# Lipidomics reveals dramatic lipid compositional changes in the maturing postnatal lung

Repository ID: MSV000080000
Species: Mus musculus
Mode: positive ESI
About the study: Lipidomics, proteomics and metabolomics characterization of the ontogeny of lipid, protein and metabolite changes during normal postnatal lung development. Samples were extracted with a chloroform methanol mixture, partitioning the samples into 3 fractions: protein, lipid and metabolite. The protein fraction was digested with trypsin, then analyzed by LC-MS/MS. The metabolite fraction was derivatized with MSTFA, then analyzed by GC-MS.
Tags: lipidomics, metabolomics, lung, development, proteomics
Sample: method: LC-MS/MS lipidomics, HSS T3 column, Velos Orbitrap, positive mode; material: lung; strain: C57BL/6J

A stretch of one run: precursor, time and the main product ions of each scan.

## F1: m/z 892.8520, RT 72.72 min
184.0717 100
262.2515 13
264.2674 13
109.1006 7
237.1198 6
523.5280 5
406.1248 5
556.0482 5
489.5369 5
588.7935 5
115.8474 5
163.9254 5
215.1444 5
96.9880 5
582.3053 5
173.0432 5
221.8408 5
268.1494 5

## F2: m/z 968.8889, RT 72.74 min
951.9072 100
623.4797 67
968.8878 42
950.8041 23
671.6337 13
695.5314 11
669.5609 8
686.6974 7
685.7800 7
664.6417 7
712.6482 5
589.4584 5
684.9710 5
641.6310 4
649.5524 4
591.7324 4
313.2176 4
601.5542 4

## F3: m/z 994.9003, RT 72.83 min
977.8826 100
649.5959 34
976.9244 26
648.6725 20
647.5809 13
738.7856 9
721.6946 8
645.7585 8
697.7495 5
626.5892 5
627.6709 5
369.3935 5
671.6705 5
625.5686 4
959.8289 4
313.1713 4
643.6189 3
737.9760 3

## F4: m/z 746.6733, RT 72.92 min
369.3369 100
605.5753 44
729.7439 25
184.0172 22
728.6886 19
364.3335 5
686.7689 3
703.8197 2
703.1202 2

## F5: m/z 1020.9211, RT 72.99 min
1003.8800 100
673.7034 18
671.7216 10
721.7463 8
1002.8278 8
645.6458 5
674.6757 4
675.6063 4
985.9456 4
651.5327 3
747.8232 3
723.5638 3
653.6229 3
1004.7140 2

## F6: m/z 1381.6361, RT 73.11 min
369.3696 100
979.2360 22
978.2971 15
755.2167 7
1122.0223 7
1255.3313 6
1081.0800 6
1365.4006 5
281.7460 5
1272.0339 4
1352.6794 4
341.0909 4
1283.0029 4
1164.9493 4
355.9214 4
342.1258 3
355.0355 3
883.4674 3

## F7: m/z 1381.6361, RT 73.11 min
369.3156 100
370.3491 33
978.2709 12
1363.3303 8
429.1032 6
503.1815 5
1364.3833 4
920.6395 4
964.4020 4
777.9019 3
342.1684 2
371.1177 2
977.1915 2
430.1368 2
513.3348 2

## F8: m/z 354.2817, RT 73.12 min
103.0013 100
175.0277 63
337.1754 31
336.3721 7

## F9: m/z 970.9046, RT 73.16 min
625.5615 100
953.8286 81
623.4935 26
952.9854 19
649.5782 17
671.7582 14
697.6639 14
935.7927 11
651.5081 10
624.6229 7
339.2795 7
934.7548 6
385.2770 6
311.3384 5
629.7747 5
837.8223 5
910.8167 5
313.1614 4

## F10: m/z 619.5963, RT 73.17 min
363.2950 100
601.4850 67
345.3131 49
391.4339 33
281.2406 19
602.5125 17
373.4203 14
337.3153 13
307.2870 13
205.1429 13
323.3790 11
289.2356 11
239.2224 11
425.0956 10
219.2800 10
155.1571 10
319.3618 10
163.0999 9

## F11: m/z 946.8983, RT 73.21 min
601.5187 100
929.7827 72
625.5026 34
649.6440 15
599.4761 15
929.0580 12
627.6206 12
647.6173 10
673.6396 10
311.2387 8
603.6764 6
911.6838 6
623.5010 6
313.3068 4
293.2899 4
600.6095 4
645.5676 3
337.2817 3

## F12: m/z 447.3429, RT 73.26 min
289.0930 100
141.0773 70
307.1446 33
85.0781 19
99.1191 15
149.0002 6
431.1193 3
287.9251 3
140.1225 3
429.2786 3

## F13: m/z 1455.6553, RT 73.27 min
1438.4899 100
1240.2676 71
1388.3469 51
1204.9954 45
923.4800 37
849.7297 36
1439.1721 33
1202.7256 23
1428.5088 14
1174.8392 12

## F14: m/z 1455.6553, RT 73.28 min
1263.1787 100
1409.4335 59
590.6979 55
1361.4044 49
1439.6913 46
1203.5687 43
1437.6713 35
1419.9366 31
709.9417 26
870.5555 19
880.5740 8

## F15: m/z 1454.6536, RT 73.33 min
1454.6692 100
1246.5820 15
1436.3923 14
963.8010 8
846.7679 8
1122.5397 7
1400.4092 7
904.8477 5
384.3529 4

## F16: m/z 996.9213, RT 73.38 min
745.5137 100
184.0705 67
129.8619 32
804.3897 29
791.7559 29
632.3027 28
191.8283 28
237.9149 28
131.8839 27
867.9694 27
746.3564 26
350.9780 26
717.2831 25
286.3312 24
154.8237 24
129.1586 24

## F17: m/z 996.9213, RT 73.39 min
979.9769 100
651.6530 61
978.9825 25
647.7404 16
745.6571 12
650.6793 11
697.5742 8
628.8425 8
695.4756 7
627.9639 6
649.4943 6
641.8828 5
723.7535 5
980.9847 4
623.5712 4
692.7606 4
937.1281 4
699.6780 3

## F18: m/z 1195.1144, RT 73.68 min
1178.1166 100
1177.2432 32
1096.1648 10
477.4626 8
571.5156 7
1176.5726 7
886.1062 6
1122.1501 6
423.3982 6
749.7430 6
1108.2106 6
755.3291 6
707.8638 5
1159.3602 5
1181.5417 5
353.3669 5
685.7128 5
625.8170 5

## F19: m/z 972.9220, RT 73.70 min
627.6226 100
955.9431 62
651.6331 45
625.5659 31
341.2551 28
955.2469 25
699.6211 23
626.5632 18
671.5150 13
937.9744 13
675.6441 10
673.7737 9
653.6437 8
956.9532 8
650.6038 7
629.5119 6
287.2032 6
619.5166 5

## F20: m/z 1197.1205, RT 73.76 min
1180.1921 100
1179.1552 42
1178.4622 10
642.5328 10
558.4430 10
1079.7596 9
613.5872 9
368.3217 8
897.3409 8
462.5345 8
615.6774 7
828.6874 7
299.3690 7
694.6863 7
956.0378 6
627.8729 6
1011.9888 6
1123.0312 6

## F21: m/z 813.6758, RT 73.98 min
184.0213 100
795.7147 23
184.9422 4

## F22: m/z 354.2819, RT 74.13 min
103.0453 100
175.0401 63
337.1942 30
336.3791 6

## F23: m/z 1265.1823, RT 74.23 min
1248.0807 100
1248.8213 9
478.6627 9
683.7223 8
483.5271 7
297.3376 6
1166.2620 6
1023.9298 5
464.4429 5
1207.2819 5
909.8628 5
398.3782 5
1178.0800 5
1025.9053 5
769.7750 5
727.7773 5
641.7648 5
954.8634 5

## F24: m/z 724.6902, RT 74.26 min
364.2011 100
361.2172 28
706.5232 18
707.4575 5
365.0979 4

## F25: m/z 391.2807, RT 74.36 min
279.1124 100
148.9753 99
113.1091 35
261.1194 24
167.0714 21
373.2973 17
71.0774 16
374.2076 4

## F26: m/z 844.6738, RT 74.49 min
184.0166 100
826.7310 18
827.8123 13
523.5828 6
185.0553 4
547.4516 3
599.6633 3

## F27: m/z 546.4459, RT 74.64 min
447.3913 100
529.4083 75
528.5040 46
156.1496 21
486.2227 9
488.3154 9
511.2204 8
459.4164 7
213.1982 6
487.4993 5
535.1986 5
180.9124 5
530.3198 5
237.2269 4
504.4736 4
270.2150 4
414.1839 4
490.4920 4

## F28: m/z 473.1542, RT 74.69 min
195.0344 100
116.9672 33
237.0809 17
361.1535 7
417.2148 6
103.0748 5
305.0892 3
134.9778 3

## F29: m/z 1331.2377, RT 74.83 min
1315.3943 100
1314.3038 14
1091.0076 12
1123.1930 9
886.7083 8
1244.9147 7
1221.3264 7
722.7645 7
1015.0195 6
979.0809 6
327.3974 6
397.4332 6
955.0293 5
953.9454 5
763.6772 5
762.4972 5
285.9740 5
382.3682 5

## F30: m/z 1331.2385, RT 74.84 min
1314.2555 100
544.5032 12
613.8864 11
1104.0403 9
1110.0784 8
849.7229 8
1313.3217 8
1021.8813 8
1315.1888 8
1158.2299 8
1232.1931 7
529.4791 7
461.5405 7
545.6501 7
845.8113 7
859.7852 7
417.4300 7
679.6954 7
